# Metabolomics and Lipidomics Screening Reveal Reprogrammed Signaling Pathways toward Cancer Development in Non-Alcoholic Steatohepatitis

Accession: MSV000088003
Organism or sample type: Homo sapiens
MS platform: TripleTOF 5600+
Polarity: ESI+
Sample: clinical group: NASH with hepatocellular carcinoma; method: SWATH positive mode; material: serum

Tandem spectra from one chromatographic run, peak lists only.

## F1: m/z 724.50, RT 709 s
721.2101:999 722.2192:539 515.1109:333 714.3025:189 709.2906:188 705.2274:183 715.4349:175 711.3655:171 701.3711:164 516.1151:157 707.3500:156 517.1270:153 717.4057:149 684.2119:145 712.3391:144 709.3643:143 705.2991:134 706.2346:134

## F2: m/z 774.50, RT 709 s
755.3939:999 758.2220:852 751.4111:749 757.3728:749 753.3681:723 755.8635:700 751.2957:673 760.4144:652 751.5200:637 755.9609:588 756.3182:587 760.2130:576 760.5247:552 761.1934:538 755.7458:475 769.3169:453 759.2216:439 751.1828:412

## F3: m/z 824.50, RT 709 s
822.5078:999 824.5034:732 801.4282:644 343.2119:598 815.4653:563 820.4532:536 800.4380:498 815.2093:474 811.3997:429 805.4537:427 344.2155:425 807.3739:412 810.4044:412 818.0745:401 822.3231:387 817.7382:383 274.0964:379

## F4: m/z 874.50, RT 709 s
855.2190:999 866.5311:968 855.0963:923 855.3428:886 855.4650:860 274.0933:799 864.7959:649 865.3425:549 855.5942:532 853.9999:505 850.7186:480 860.4733:470 862.4757:469 865.4557:458 855.7222:454 850.4704:452 867.4636:446 850.5923:442

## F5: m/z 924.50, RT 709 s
906.5038:999 910.5485:901 916.3143:760 914.3959:728 900.5749:606 909.2384:584 918.4943:566 906.2813:560 909.4698:560 902.4196:559 914.2111:536 915.3920:536 912.5263:534 274.0888:522 917.4504:513 907.5461:509 913.5515:489 920.4355:487

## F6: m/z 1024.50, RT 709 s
1018.5210:999 1005.5024:991 1019.5371:723 1005.9644:674 1006.6330:672 204.0852:650 343.2055:643 1001.3864:630 274.0915:619 1006.2594:549 292.1000:515 1020.8183:508 1002.5782:506 1020.5237:489 1020.3967:465 1015.4857:447 1017.5298:446 971.5363:437

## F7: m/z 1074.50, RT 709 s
274.0948:999 292.1061:515 1057.0670:461 1056.7507:389 204.0870:363 1057.3022:347 1057.5543:319 1056.5370:310 1061.5176:254 1066.8058:246 1061.2986:246 1066.5490:238 1057.8038:237 1056.9672:229 1061.6334:222 1062.5427:213 1058.3027:209 1063.6090:197

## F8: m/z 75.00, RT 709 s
59.0481:999 69.0426:252 53.0002:177 70.0613:146 60.0811:131 72.0424:80 72.0799:58 61.0390:52 60.0507:52 53.0394:44 69.0689:22 68.9915:22

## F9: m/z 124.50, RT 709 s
118.0867:999 58.0654:443 59.0495:347 73.0660:303 72.0806:289 59.0733:245 65.0395:243 77.0398:214 119.0878:184 114.0914:165 108.0791:161 121.0289:146 109.0121:127 55.0549:123 79.0544:118 58.0316:115 107.0796:113 91.0567:111

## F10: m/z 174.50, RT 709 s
142.9926:999 114.9616:917 149.0239:833 96.9516:554 73.0647:500 135.0453:419 172.0973:321 84.9604:304 163.0381:283 65.0381:260 171.1521:244 141.0677:236 91.0545:235 170.0953:235 135.1010:229 133.1042:228 162.1169:222 93.0692:220

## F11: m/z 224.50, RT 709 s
149.0221:999 205.1570:986 220.1825:407 159.0638:380 217.1059:324 129.0698:316 131.0831:315 206.1613:304 177.1255:293 91.0522:283 145.0969:269 165.0535:257 207.1673:248 73.0635:247 173.0768:236 140.9988:232 147.1147:220 93.0692:217

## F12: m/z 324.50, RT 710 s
215.1193:999 315.1332:897 302.2332:614 255.1160:568 283.1082:547 241.0996:340 227.1178:293 297.1260:265 287.1446:244 316.1382:239 301.1492:216 269.1299:197 229.0970:167 212.0975:164 275.2005:160 299.1469:150 270.1203:145 187.1227:140

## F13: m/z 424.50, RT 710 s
414.3038:999 415.3067:349 401.1882:233 339.2719:226 412.2888:221 403.1863:219 215.1326:201 413.2824:191 229.1452:180 415.1981:164 221.0889:151 412.1913:144 411.2136:141 405.1757:140 416.3079:138 417.1502:135 395.2642:130 321.2660:128

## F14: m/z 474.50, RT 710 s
430.2959:999 445.1211:819 341.0172:694 466.3131:645 229.1456:618 448.3069:545 429.0894:538 464.3041:438 446.1217:348 467.3137:348 431.3025:330 461.2058:312 342.0147:299 147.0650:277 412.2865:268 221.0842:263 447.1194:260 431.0800:256

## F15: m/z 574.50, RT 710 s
355.2635:999 373.2711:620 563.2966:392 356.2587:282 567.3091:250 550.3118:231 551.2250:231 549.3143:225 555.2620:210 337.2513:206 470.2679:203 569.2918:195 561.2813:184 568.2462:184 543.3296:160 571.2437:153 564.2720:153 552.1865:150

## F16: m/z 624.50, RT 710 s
610.1879:999 607.3073:796 612.1851:592 355.0703:540 611.1860:466 618.3541:444 355.2663:412 385.3118:403 373.2745:372 609.3387:371 608.3126:291 431.2773:284 613.3553:278 602.3608:275 617.2841:273 447.2515:256 615.3810:246 616.3373:243

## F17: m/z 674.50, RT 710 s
653.3275:999 661.2505:458 654.3297:409 651.3100:396 663.3079:208 665.3231:203 667.3273:185 477.2987:174 662.2392:174 629.2260:154 479.1690:134 657.3317:129 669.3151:127 668.3276:124 666.2660:119 652.3192:117 664.3173:116 655.3257:115

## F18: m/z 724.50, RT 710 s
721.2079:999 705.2330:385 515.1058:330 722.2115:266 711.3553:228 689.3207:166 716.3573:162 717.3975:151 715.3480:148 717.2539:141 719.2274:131 703.3154:126 499.1317:124 712.3577:120 711.2950:120 707.3689:95 722.3143:92 706.2749:91

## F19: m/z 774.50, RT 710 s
755.3615:999 760.2189:893 769.3959:815 751.1970:803 751.3030:791 756.3938:739 759.3933:688 760.4362:629 756.0848:628 755.8569:588 762.4485:575 755.9703:574 765.4221:552 761.4429:548 764.9793:493 760.5389:481 756.3068:478 771.3650:455

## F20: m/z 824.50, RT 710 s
815.0732:999 813.3952:986 822.5095:831 818.4430:810 820.3259:800 343.2118:797 801.3967:773 805.4720:682 810.4036:667 822.4560:655 815.4324:605 815.3318:541 820.2082:511 820.9420:510 808.4922:506 807.3173:491 819.4808:478

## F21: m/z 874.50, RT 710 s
866.5326:999 855.3357:968 855.4651:889 850.5936:849 860.3427:813 274.0953:801 855.5940:721 855.2252:720 865.3514:685 870.7312:633 852.4783:611 850.4719:601 850.7319:573 851.0688:561 853.2264:560 855.0967:549 861.4561:538 860.8448:523

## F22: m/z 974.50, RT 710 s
971.6706:999 965.8109:945 971.5297:802 965.5204:793 965.6684:728 959.8043:720 959.9478:714 274.0905:700 965.9625:679 971.3839:669 959.6729:621 971.9616:565 971.8110:486 966.0944:460 292.1010:439 959.5181:371 972.1050:338 960.0894:336

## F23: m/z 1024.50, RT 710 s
1001.4813:999 1021.5345:907 1003.4479:854 1005.5245:852 1015.5157:813 1007.9956:808 1006.4019:711 1006.5389:711 1020.4289:671 1017.2964:644 1006.0637:642 1007.4525:641 1008.3459:615 992.3695:610 1004.4630:594 1016.5221:572 1014.4754:569 1004.0479:544

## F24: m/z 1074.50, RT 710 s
274.0946:999 292.1047:553 1056.8281:360 1057.2998:349 204.0873:285 1066.5360:279 1052.5187:255 1057.5583:249 1057.0723:242 1057.8170:235 1056.5142:231 1061.5166:218 657.2276:185 1061.2994:185 1060.5605:185 1067.8021:183 1058.8145:170 343.2062:169

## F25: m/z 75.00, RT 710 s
59.0488:999 69.0439:298 61.0254:217 55.0533:212 52.9997:157 60.0510:138 56.0488:88 60.0796:84 53.0386:72 67.0519:66 51.0223:51 70.0636:45 65.0348:43 50.0201:38 72.0782:23

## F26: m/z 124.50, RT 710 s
118.0847:999 58.0643:589 59.0484:427 73.0644:286 65.0375:234 121.0273:212 70.0646:200 55.0539:189 72.0792:174 109.0911:153 122.0615:144 57.0326:143 59.0703:141 108.0781:129 107.0789:129 91.0534:119 79.0528:116 122.0950:113

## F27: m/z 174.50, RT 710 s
142.9918:999 114.9592:813 149.0213:709 84.9570:446 135.0438:413 135.1041:363 162.1120:342 171.0236:289 96.9497:279 163.0407:248 161.0952:230 93.0677:229 69.0686:211 170.0992:210 146.0920:207 107.0847:207 120.0812:195 73.0635:193

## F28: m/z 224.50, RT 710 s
205.1582:999 149.0216:836 159.0641:288 220.1803:278 129.0679:253 177.0517:176 161.1281:175 203.0587:172 219.1726:171 165.0526:166 203.1448:165 217.1056:162 141.0046:160 133.0990:159 150.0253:158 121.0648:151 207.1641:150 131.0834:145

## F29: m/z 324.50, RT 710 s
315.1337:999 215.1182:884 283.1086:551 302.2316:540 255.1106:525 241.0964:344 227.1182:339 301.1508:321 269.1284:278 316.1374:251 187.1233:247 85.0285:243 297.1263:243 287.1409:197 293.2154:189 311.2187:154 180.0904:153 284.1070:148

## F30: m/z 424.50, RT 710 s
414.3024:999 415.3023:456 412.2899:320 339.2646:223 409.1983:214 321.2600:193 401.1703:178 337.2531:170 133.0893:136 185.1181:133 405.1774:128 229.1437:127 414.2576:121 417.2119:117 319.2346:114 403.3123:111 413.2416:106 341.0213:102

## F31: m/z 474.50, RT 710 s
430.2920:999 445.1167:994 341.0194:823 429.0876:618 466.3144:499 229.1439:499 448.3074:413 412.2864:378 464.2995:367 446.1177:365 221.0826:297 447.1201:294 459.2104:283 461.2105:280 337.2503:239 453.2300:238 431.2964:233 430.0877:225

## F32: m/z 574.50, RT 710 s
355.2618:999 373.2789:569 561.3384:284 569.2775:261 356.2658:261 561.2668:225 385.3096:218 551.2164:215 553.2451:211 204.0869:178 555.2614:177 549.3028:165 563.3312:160 531.2952:158 391.2870:155 562.3147:143 572.2822:140 565.2354:135

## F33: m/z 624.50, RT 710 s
610.1898:999 385.3082:949 355.0712:845 611.1845:668 607.3094:637 355.2646:543 431.2827:526 403.3253:492 616.3410:453 373.2777:417 618.3651:414 439.3456:344 608.3215:340 612.1754:336 621.2874:309 597.3685:302 585.3346:285 221.0862:278

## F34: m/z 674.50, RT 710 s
653.3344:999 654.3354:569 651.3129:366 655.3303:305 477.2994:152 667.3351:135 656.3457:134 662.2659:131 629.2360:116 657.3649:113 665.3210:110 669.3166:106 661.2561:106 663.2585:102 664.3139:100 652.3104:99 665.2451:88 333.1449:87

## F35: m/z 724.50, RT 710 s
721.2233:999 722.2200:520 515.1046:453 705.2578:413 711.3439:392 712.3605:252 721.3410:219 717.3824:213 311.0153:198 709.3293:198 703.3174:192 691.2988:185 517.1243:169 710.2773:164 701.2060:153 683.2310:151 702.2722:139 703.2366:139

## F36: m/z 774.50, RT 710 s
755.3845:999 751.4077:726 751.3016:649 751.1837:591 755.9705:553 756.0864:504 760.3066:496 759.2252:487 755.8530:475 767.3951:448 760.7552:447 758.2201:438 760.1916:429 756.3909:427 760.5291:419 764.4222:360 760.4066:350 759.4085:349

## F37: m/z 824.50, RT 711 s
822.4994:999 813.3768:798 820.3390:732 815.3675:728 801.4471:665 805.4597:654 274.0965:651 819.4366:619 820.4509:606 343.2114:528 821.3816:492 818.4354:492 824.4933:480 806.4521:460 815.2056:450 803.5297:445 820.7141:434

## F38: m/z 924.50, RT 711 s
910.5623:999 911.5494:761 912.4068:758 922.4810:691 901.4243:686 274.0963:643 888.4426:642 903.4235:621 921.9955:607 915.1237:555 910.2469:549 904.0029:545 916.3632:536 902.5309:532 917.4061:518 909.5023:515 921.4595:500 912.5348:483

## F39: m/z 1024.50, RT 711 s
1003.5019:999 1019.8885:868 1016.5193:707 1012.4579:702 1006.2554:701 1002.5245:662 1016.4426:644 1014.4956:626 1001.5920:596 1021.4435:563 1013.5821:561 994.9673:554 1014.6003:544 1019.2302:542 1012.6158:542 1015.5057:522 1017.5816:484 274.0972:482

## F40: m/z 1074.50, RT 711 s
274.0950:999 1057.0531:481 292.1034:472 1061.5380:371 1057.3025:349 1057.5448:311 204.0891:274 1061.6362:243 1057.8112:243 1056.5350:243 657.2453:231 1066.5651:222 1056.7612:217 1056.8459:217 1059.5413:213 1066.3013:184 1048.9810:176 1067.5685:175

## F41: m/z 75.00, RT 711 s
59.0485:999 69.0433:218 53.0020:141 61.0301:124 65.0385:100 53.0402:60 60.0422:54 70.0634:52 55.0534:41 58.0273:27 68.0471:23 60.0578:21 56.9642:21

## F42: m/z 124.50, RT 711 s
118.0857:999 58.0638:737 65.0376:333 122.0931:326 59.0470:315 121.0284:271 77.0376:267 73.0636:253 117.0535:222 91.0534:211 119.0907:202 81.0696:199 92.0483:188 72.0799:188 79.0507:164 114.0890:157 93.0546:148 86.0557:136

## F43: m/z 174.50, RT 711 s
142.9920:999 149.0218:711 114.9599:679 135.0428:398 135.1009:380 162.1149:340 133.0652:325 105.0695:309 159.0766:308 96.9498:300 157.0917:273 73.0629:270 107.0476:259 117.0586:253 91.0515:234 150.0284:233 81.0678:201 93.0698:188

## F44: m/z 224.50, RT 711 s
205.1599:999 149.0246:879 220.1832:326 159.0660:321 206.1635:254 219.1740:231 177.0536:199 217.1077:183 91.0535:182 165.0565:176 145.1000:176 119.0853:170 93.0685:166 177.1291:161 211.1373:156 129.0633:152 121.0660:151 173.0872:150

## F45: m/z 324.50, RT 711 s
215.1201:999 315.1360:923 255.1134:546 283.1087:494 302.2340:457 227.1205:325 241.0990:302 187.1230:255 316.1420:246 297.1276:217 269.1310:181 287.1430:174 311.1352:174 301.1525:171 240.0921:168 275.2010:167 321.1430:166 272.1165:166

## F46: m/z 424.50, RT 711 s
414.3020:999 415.3026:275 385.3136:229 411.2152:192 409.1960:178 412.2858:158 415.2231:155 339.2721:149 414.2321:148 401.1666:145 403.3238:140 221.0845:112 231.1355:110 337.2506:110 321.2610:110 405.1954:109 185.1197:108 229.1446:103

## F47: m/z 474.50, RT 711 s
445.1175:999 341.0185:803 429.0877:695 430.2971:676 466.3156:486 229.1441:398 464.2992:365 446.1240:340 412.2839:310 462.1462:288 453.2221:277 147.0669:253 448.3061:249 430.0930:241 470.2799:228 465.3138:222 431.0908:220 221.0853:218

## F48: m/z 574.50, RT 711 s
355.2641:999 373.2730:670 563.2786:344 553.2520:316 356.2660:308 569.2926:304 385.3067:299 555.2635:283 204.0853:278 561.3449:237 565.2596:237 374.2744:231 561.2801:220 559.2809:206 221.0852:180 556.2639:177 562.3426:165 386.3089:161

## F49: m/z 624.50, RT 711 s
607.2983:999 385.3092:934 610.1829:933 403.3201:749 611.1813:666 355.0705:618 615.3653:585 355.2661:465 597.3577:458 616.3646:456 439.3451:423 612.1846:386 431.2782:369 373.2732:366 606.3137:350 386.3126:345 461.3244:323 579.3539:318

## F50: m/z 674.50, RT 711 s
653.3367:999 654.3400:416 655.3329:233 661.2402:144 651.3083:132 663.2916:104 477.2971:104 657.3402:91 665.2495:89 659.3583:80 666.3599:76 667.3097:76 664.2939:68 647.2483:67 461.1573:58 665.3416:55 333.1463:53 652.3232:52

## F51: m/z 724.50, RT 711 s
721.2031:999 515.1126:370 722.2250:320 701.3422:224 711.3572:210 705.2437:209 709.2740:174 710.3142:174 311.0229:171 707.2663:170 704.4019:169 702.3734:165 699.2011:153 707.3543:142 709.3641:142 717.4298:139 713.4093:131 703.3459:130

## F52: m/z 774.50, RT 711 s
755.3920:999 755.9715:769 751.4118:757 757.3530:655 756.3893:654 759.2289:609 751.1935:607 760.6422:530 755.6371:516 751.5181:515 765.4366:508 760.3033:506 765.1982:485 756.1984:460 755.7422:459 751.3012:447 764.9736:438 766.3926:436

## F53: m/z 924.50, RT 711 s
905.5190:999 906.5201:960 921.4872:857 906.2575:832 913.4738:832 920.5250:769 908.4217:764 905.3567:740 910.5479:700 274.0892:673 922.0032:657 909.7551:650 903.3658:631 909.5046:608 924.5059:595 914.3942:589 902.5372:561 921.3691:547

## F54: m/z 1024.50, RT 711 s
1004.3979:999 1015.4988:894 1017.3776:804 274.0951:717 1006.4130:711 1014.9703:626 1018.5113:622 343.2089:611 1019.5092:604 1013.5509:601 1009.4860:599 1003.5557:577 1020.2253:560 1017.5250:557 1010.5389:534 1009.5702:514 1014.5331:513 965.6799:503

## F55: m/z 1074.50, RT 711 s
274.0936:999 292.1043:482 1057.0570:469 1057.2942:306 1057.5703:264 1056.7472:244 1058.5640:197 204.0878:192 1065.5107:189 1058.2660:188 1062.5657:187 1058.0432:183 1052.3584:179 1059.5166:178 1066.0745:175 1057.7966:174 1065.0322:170 1052.4968:168

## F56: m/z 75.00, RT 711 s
59.0495:999 53.0025:260 69.0456:182 61.0305:154 60.0811:142 60.0484:125 53.0391:90 57.0495:83 70.0645:80 56.0489:71 72.0827:62 72.0447:49 50.0151:46 61.0833:34 58.0684:33 51.0210:26 61.0430:23 55.0534:21

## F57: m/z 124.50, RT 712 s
118.0862:999 58.0652:571 59.0496:357 65.0385:291 73.0657:284 114.0932:272 107.0632:195 93.0582:191 121.0279:191 72.0826:165 80.0487:160 59.0731:145 67.0543:137 91.0550:136 122.0958:123 100.0739:122 69.0702:118 77.0397:107

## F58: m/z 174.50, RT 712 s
142.9920:999 114.9607:607 149.0237:520 130.0644:513 135.1000:435 162.1140:359 135.0448:339 119.0899:325 117.0688:315 171.1484:303 151.0677:267 105.0695:257 120.0710:235 170.0951:207 55.0540:204 157.0945:198 79.0563:192 163.1221:191

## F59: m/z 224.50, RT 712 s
205.1605:999 149.0240:571 220.1805:253 177.1294:180 165.0568:177 159.0677:177 217.1052:170 207.1663:165 129.0679:165 145.1025:145 93.0712:142 131.0876:140 177.0600:137 147.1197:137 91.0543:136 173.0825:135 69.0716:132 153.0583:127

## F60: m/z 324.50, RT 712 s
215.1191:999 315.1389:867 302.2369:432 227.1212:368 283.1091:316 241.1031:293 187.1243:277 301.1482:265 255.1127:264 269.1301:251 287.1431:217 284.1142:196 316.1366:172 213.1021:170 216.1223:168 303.2410:163 217.1169:149 297.1235:140
